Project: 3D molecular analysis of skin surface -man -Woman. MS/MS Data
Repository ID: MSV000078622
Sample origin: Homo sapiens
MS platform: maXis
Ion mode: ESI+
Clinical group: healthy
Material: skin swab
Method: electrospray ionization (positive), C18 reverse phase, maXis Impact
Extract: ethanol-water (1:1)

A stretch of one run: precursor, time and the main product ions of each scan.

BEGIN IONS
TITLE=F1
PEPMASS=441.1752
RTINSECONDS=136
130.1070 340
189.0457 314
243.1302 327
250.0928 340
285.2896 333
319.1875 333
365.1568 340
409.2427 429
425.6642 320
441.1702 999
END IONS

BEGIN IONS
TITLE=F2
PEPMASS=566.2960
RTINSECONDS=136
309.1528 467
403.2280 561
466.0901 394
468.1589 387
490.7417 394
499.4958 489
522.8316 416
547.6730 467
548.5629 394
566.2935 999
END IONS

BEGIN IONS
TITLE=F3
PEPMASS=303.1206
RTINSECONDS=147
85.0286 290
130.0638 269
193.1473 285
197.1336 360
242.0950 317
244.0714 269
246.1182 295
290.1333 295
301.1955 279
303.1237 999
END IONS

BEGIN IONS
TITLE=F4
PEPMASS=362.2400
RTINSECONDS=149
82.8843 274
166.0931 274
168.8047 264
181.0505 373
211.0737 362
231.1309 259
243.1375 295
250.0935 300
327.0967 274
362.2404 999
END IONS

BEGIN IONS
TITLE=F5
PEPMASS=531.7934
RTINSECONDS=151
101.0614 539
217.0833 513
227.0826 557
321.1459 477
338.1733 522
422.2305 592
448.1236 548
519.9415 486
525.0316 583
531.7861 999
END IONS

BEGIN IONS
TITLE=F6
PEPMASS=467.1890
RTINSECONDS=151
140.0764 63
189.0839 73
209.0863 72
287.1408 66
331.0856 65
410.1891 71
432.4487 77
447.2602 71
455.2455 65
467.1888 999
END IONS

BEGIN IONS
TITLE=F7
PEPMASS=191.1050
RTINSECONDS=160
122.0944 440
131.0005 370
133.0649 480
149.9703 291
152.0338 417
157.0833 268
161.0547 858
162.0580 417
175.1512 338
191.1062 999
END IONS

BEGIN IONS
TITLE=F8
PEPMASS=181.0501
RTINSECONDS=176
99.0410 177
108.0232 173
110.0367 216
125.1010 212
134.9475 232
151.0395 256
163.0755 189
165.0535 205
169.0634 185
181.0486 999
END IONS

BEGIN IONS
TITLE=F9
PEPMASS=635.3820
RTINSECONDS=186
133.0870 471
177.1120 457
205.0843 663
315.1437 428
517.0911 514
517.2858 471
517.9015 999
547.3468 464
548.9216 442
635.3892 978
END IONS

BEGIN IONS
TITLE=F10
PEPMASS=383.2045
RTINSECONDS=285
93.0677 159
123.1189 166
151.1079 205
165.1582 169
177.1134 169
197.1111 166
205.0972 198
254.1244 208
347.2578 169
383.2029 999
END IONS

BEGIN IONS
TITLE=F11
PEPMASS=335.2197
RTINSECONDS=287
140.0765 171
174.0284 153
214.9831 139
221.0832 175
225.0719 153
275.1233 143
297.0584 146
329.0466 168
333.2079 321
335.2188 999
END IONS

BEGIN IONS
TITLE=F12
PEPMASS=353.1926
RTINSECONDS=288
193.1001 79
231.0612 94
261.0967 83
261.1256 111
291.1815 76
292.9840 94
295.1920 88
297.0514 94
351.2153 194
353.1945 999
END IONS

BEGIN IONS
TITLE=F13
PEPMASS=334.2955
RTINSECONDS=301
120.0666 106
152.1125 106
192.9177 106
224.0996 139
251.2521 110
280.2673 147
298.2719 176
316.2856 838
317.2920 116
334.2954 999
END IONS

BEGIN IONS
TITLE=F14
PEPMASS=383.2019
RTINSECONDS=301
165.1634 483
247.1713 419
265.1738 500
287.1242 500
295.2023 395
296.1125 540
317.9797 419
319.1092 427
381.2172 411
383.2054 999
END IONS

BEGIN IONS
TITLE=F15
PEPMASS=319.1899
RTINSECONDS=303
99.1301 201
140.0383 999
153.0934 192
155.0423 282
225.1853 209
264.2413 226
280.0833 205
291.1645 235
299.2231 218
317.2101 213
END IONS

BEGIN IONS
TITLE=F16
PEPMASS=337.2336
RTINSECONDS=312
95.0829 191
109.0620 163
123.0418 187
155.0597 198
241.1577 212
252.1078 191
257.2174 177
295.1786 170
335.2173 264
337.2344 999
END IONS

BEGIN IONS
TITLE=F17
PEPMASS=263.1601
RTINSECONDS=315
170.8795 396
181.0148 371
208.0835 355
216.0174 462
221.0330 438
223.0435 330
224.0611 363
260.1685 363
261.1032 413
261.1368 999
END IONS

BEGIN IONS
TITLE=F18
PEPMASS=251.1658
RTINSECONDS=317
112.9934 312
124.0459 289
128.1126 323
138.0279 318
196.8347 387
205.1358 704
223.1503 335
233.1897 283
249.1401 450
251.1630 999
END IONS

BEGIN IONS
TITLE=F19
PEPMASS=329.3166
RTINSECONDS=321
135.1187 261
173.1241 256
185.9964 275
208.1094 246
262.0787 285
268.2625 999
269.2614 430
313.2991 256
326.2014 285
329.3194 444
END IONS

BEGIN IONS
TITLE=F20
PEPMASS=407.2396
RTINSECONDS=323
137.0595 340
178.1613 333
227.1608 362
279.1021 348
280.0404 362
322.2134 304
323.1428 348
365.1647 333
366.1084 304
407.2386 999
END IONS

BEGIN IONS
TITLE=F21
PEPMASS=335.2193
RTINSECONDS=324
115.0610 192
149.0138 164
159.1225 204
165.0994 180
173.1369 176
187.1405 148
236.1099 180
291.1271 220
333.2089 380
335.2188 999
END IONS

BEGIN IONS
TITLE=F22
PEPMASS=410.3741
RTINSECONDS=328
107.9694 202
205.1200 190
252.1519 182
264.2392 182
305.1142 243
320.6753 214
321.1436 182
376.7119 206
407.2427 291
410.3733 999
END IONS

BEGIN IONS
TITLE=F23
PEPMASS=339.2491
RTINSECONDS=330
193.0918 315
210.2302 338
248.9892 384
260.1201 407
266.1825 392
305.1870 392
317.1640 384
337.1056 999
337.2263 845
339.2524 645
END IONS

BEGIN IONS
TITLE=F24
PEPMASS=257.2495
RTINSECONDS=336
81.1022 468
103.0718 655
109.0993 905
143.1079 920
167.1410 812
171.1344 593
176.0556 577
184.9825 546
221.0890 999
255.2319 593
END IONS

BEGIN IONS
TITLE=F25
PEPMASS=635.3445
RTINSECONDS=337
133.0910 247
199.0942 242
207.0483 264
223.8167 247
280.1533 255
334.2106 247
566.2511 268
576.4398 225
633.3695 455
635.3440 999
END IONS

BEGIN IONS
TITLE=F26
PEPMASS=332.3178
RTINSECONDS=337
95.0770 161
105.0653 161
123.1167 172
189.9496 217
198.2163 157
284.2383 191
314.3021 165
316.0734 183
330.2967 363
332.3145 999
END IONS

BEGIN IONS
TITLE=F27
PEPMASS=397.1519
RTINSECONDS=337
107.0986 466
117.9651 524
123.0417 383
130.0057 425
239.1161 541
280.1599 450
336.3167 450
376.2600 408
394.3113 566
395.3624 999
END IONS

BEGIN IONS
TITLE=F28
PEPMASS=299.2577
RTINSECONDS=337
95.0905 253
183.1171 307
207.1743 253
229.0510 259
254.2735 313
257.2502 777
258.2474 259
279.1815 295
279.2314 331
282.2774 999
END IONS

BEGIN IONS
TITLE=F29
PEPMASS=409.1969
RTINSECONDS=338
211.0274 172
251.1544 159
287.0602 146
287.1682 162
294.2117 149
370.3352 139
391.0872 185
391.2853 169
407.2822 146
409.1972 999
END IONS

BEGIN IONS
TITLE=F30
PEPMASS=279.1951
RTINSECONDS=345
96.0906 677
109.0619 967
161.1371 725
194.0054 693
221.1185 693
224.1025 629
232.0786 725
237.1813 645
265.1996 725
273.2679 999
END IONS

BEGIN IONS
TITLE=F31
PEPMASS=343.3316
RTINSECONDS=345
105.0347 308
139.0208 345
191.1114 260
256.2351 404
282.2795 771
305.2148 292
326.3098 521
337.7048 298
341.2724 292
343.3298 999
END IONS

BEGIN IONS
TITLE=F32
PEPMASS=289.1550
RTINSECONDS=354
155.0002 331
220.9353 395
233.0966 367
239.1100 316
247.1339 302
255.0962 316
273.2106 453
274.1179 316
287.1986 316
289.1509 999
END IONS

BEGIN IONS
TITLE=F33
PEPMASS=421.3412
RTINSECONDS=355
123.0880 242
136.0732 217
149.0333 238
257.9614 234
279.8569 259
377.2141 247
419.1853 226
419.2418 326
419.2694 334
421.3405 999
END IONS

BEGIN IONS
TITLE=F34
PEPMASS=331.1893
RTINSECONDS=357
112.0288 87
179.1507 90
207.0942 139
253.2140 159
268.0430 89
287.0771 107
289.1648 163
290.1570 90
313.1783 121
331.1885 999
END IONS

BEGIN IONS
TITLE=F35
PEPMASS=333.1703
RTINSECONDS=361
117.0721 291
149.0626 298
157.1034 344
159.0173 384
174.0548 251
191.0759 298
219.0964 284
253.2169 999
254.2166 298
313.0278 278
END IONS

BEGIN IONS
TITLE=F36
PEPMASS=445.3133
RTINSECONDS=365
121.1003 296
137.0803 248
191.1006 252
221.1336 230
266.1711 239
272.2329 274
357.1563 243
366.1310 230
442.3166 256
445.3124 999
END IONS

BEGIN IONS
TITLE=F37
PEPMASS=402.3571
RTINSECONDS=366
105.0355 51
124.0787 53
283.2631 381
284.2657 109
297.1718 51
297.2988 73
359.1809 50
400.3414 111
400.3798 80
402.3557 999
END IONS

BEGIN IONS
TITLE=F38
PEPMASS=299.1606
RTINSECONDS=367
111.1145 284
137.1340 305
151.1105 290
152.9877 340
165.1635 418
237.2214 290
257.2511 688
258.2477 432
296.9077 354
299.1598 999
END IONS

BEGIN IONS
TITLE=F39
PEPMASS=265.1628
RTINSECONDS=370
109.1014 876
119.0852 894
153.1229 719
211.1661 701
221.0357 719
223.0967 876
229.1564 666
231.2034 876
247.1243 999
250.2216 666
END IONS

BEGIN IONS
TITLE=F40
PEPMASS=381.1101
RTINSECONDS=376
139.0022 376
207.9628 301
217.0305 246
229.0514 335
245.9153 383
259.1006 315
321.2377 308
323.1496 260
331.2197 260
381.1113 999
END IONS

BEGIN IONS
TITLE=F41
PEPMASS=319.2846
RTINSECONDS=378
134.0886 254
151.0925 579
169.1177 248
169.2057 337
196.9744 248
209.1124 266
226.0972 290
261.1002 278
261.2224 301
317.2087 999
END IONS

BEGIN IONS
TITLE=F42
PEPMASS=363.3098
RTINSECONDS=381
195.1176 700
195.1382 551
196.1316 476
320.1911 439
323.2322 486
334.0910 476
335.3543 420
343.1762 504
351.7112 495
363.3071 999
END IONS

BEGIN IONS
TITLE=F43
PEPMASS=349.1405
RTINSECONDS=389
122.1031 602
135.0422 575
143.0740 657
177.1160 630
195.9979 561
259.1293 657
307.2032 835
312.1479 821
317.0293 848
349.1404 999
END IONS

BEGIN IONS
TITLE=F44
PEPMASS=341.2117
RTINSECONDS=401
123.0437 189
217.1273 217
270.1715 201
299.3679 221
301.1368 245
301.2266 193
322.2290 217
322.7313 205
339.3601 197
341.2100 999
END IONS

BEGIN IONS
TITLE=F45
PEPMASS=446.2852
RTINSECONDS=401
133.0837 151
204.1664 149
310.2840 163
403.1704 155
435.2830 129
442.2831 127
443.2587 155
443.3326 344
444.3994 225
446.2849 999
END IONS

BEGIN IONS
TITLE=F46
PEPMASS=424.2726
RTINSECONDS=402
107.9715 131
133.0860 120
146.0987 131
177.1144 127
199.1308 161
221.1365 163
332.0206 120
337.9977 117
340.2111 127
424.2678 999
END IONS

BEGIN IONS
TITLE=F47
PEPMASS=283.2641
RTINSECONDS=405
111.0766 601
125.0986 500
181.1671 534
183.0846 568
231.8301 522
246.1242 579
252.1391 488
261.1577 568
263.2426 545
283.2600 999
END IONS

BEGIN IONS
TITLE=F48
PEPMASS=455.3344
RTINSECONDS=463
186.1157 71
216.1197 37
245.1233 52
406.8027 38
417.1374 44
423.2819 41
452.2993 47
453.2693 43
453.7948 43
455.3365 999
END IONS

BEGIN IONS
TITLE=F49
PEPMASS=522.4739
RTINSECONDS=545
175.1356 353
197.2233 520
255.2693 735
313.3083 621
315.0063 366
505.4474 999
506.4459 418
519.3568 296
520.3229 341
520.8363 548
END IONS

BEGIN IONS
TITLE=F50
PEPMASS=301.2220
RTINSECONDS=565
112.9874 113
129.9847 78
145.0703 118
165.0129 91
169.0534 96
171.0307 100
173.0458 91
174.0892 91
245.1020 81
301.2217 999
END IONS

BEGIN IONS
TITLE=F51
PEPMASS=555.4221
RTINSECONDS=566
135.0077 46
286.9543 46
395.3139 39
418.2779 38
451.4244 43
509.4090 46
511.2573 42
515.2065 40
519.6880 40
555.4236 999
END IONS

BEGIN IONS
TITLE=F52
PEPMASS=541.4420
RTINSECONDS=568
177.0582 79
182.0579 79
207.9315 78
270.9753 142
373.0329 78
517.3636 71
518.3372 72
539.3104 119
539.3818 103
541.4442 999
END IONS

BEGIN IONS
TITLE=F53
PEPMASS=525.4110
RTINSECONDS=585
215.0594 150
257.0966 143
283.2300 143
377.1995 137
414.0157 146
450.9175 153
453.6854 140
522.6004 258
522.8519 283
525.4132 999
END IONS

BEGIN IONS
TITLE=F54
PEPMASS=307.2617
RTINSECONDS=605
153.9540 646
188.1138 434
215.9618 363
220.8732 434
247.0338 575
285.0207 373
297.3329 282
305.0934 464
305.1596 999
END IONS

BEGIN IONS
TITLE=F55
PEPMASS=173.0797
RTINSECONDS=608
104.0622 133
120.0819 79
150.9749 139
154.0602 148
158.8094 71
159.0950 105
162.9459 131
171.0850 119
171.1683 145
173.0782 999
END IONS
